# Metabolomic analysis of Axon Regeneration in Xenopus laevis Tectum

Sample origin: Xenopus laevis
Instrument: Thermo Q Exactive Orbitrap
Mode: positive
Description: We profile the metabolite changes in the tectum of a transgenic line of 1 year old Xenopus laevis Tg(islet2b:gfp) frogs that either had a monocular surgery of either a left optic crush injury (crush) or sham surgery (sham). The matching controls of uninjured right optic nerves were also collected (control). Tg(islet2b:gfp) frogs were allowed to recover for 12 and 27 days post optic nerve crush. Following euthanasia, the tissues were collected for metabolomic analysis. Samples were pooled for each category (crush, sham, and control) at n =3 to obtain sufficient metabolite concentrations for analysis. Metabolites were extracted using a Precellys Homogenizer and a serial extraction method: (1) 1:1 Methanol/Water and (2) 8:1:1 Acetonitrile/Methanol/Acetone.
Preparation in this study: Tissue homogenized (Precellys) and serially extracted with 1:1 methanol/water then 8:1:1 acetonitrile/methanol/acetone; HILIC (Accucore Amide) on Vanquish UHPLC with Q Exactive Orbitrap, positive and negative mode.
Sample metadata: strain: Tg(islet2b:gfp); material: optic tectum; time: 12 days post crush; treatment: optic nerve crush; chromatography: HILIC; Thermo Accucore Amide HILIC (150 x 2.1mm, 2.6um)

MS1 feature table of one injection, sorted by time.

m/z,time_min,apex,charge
645.4095,3.61,8.5e4,-
257.3023,3.61,8.5e4,-
697.8946,3.61,8.3e4,-
347.3126,3.61,8.2e4,-
666.9213,3.66,3.7e5,-
136.0614,3.66,2.5e5,-
644.9083,3.66,2.5e5,-
701.4457,3.66,2.1e5,-
723.4586,3.66,2.1e5,2
236.1498,3.66,1.6e5,-
657.9212,3.66,1.3e5,-
689.9078,3.66,1.3e5,-
73.9902,3.66,1.2e5,-
501.2788,3.66,1.1e5,-
689.4358,3.66,1.0e5,-
712.4224,3.66,1.0e5,-
208.1173,3.66,9.9e4,-
138.0488,3.66,9.7e4,-
81.0451,3.75,5.9e5,-
239.2240,3.82,1.4e5,-
711.9205,3.82,9.3e4,2
182.1031,3.83,4.8e5,1
236.1499,3.83,1.1e5,-
123.0789,3.87,1.1e6,-
520.3382,3.92,5.7e5,1
219.1484,3.92,1.9e5,-
184.0726,3.92,1.7e5,-
314.1446,3.92,1.6e5,-
789.4976,3.92,1.6e5,2
93.5010,3.92,1.4e5,-
812.0118,3.92,1.4e5,-
105.1104,3.92,9.7e4,-
379.2786,3.92,9.5e4,-
86.2750,3.92,8.3e4,-
508.3239,3.94,1.1e6,3
141.1381,3.94,9.5e5,1
329.3149,3.94,9.1e5,1
502.2908,3.94,8.8e5,1
599.8792,3.94,5.8e5,1
644.4066,3.94,5.7e5,-
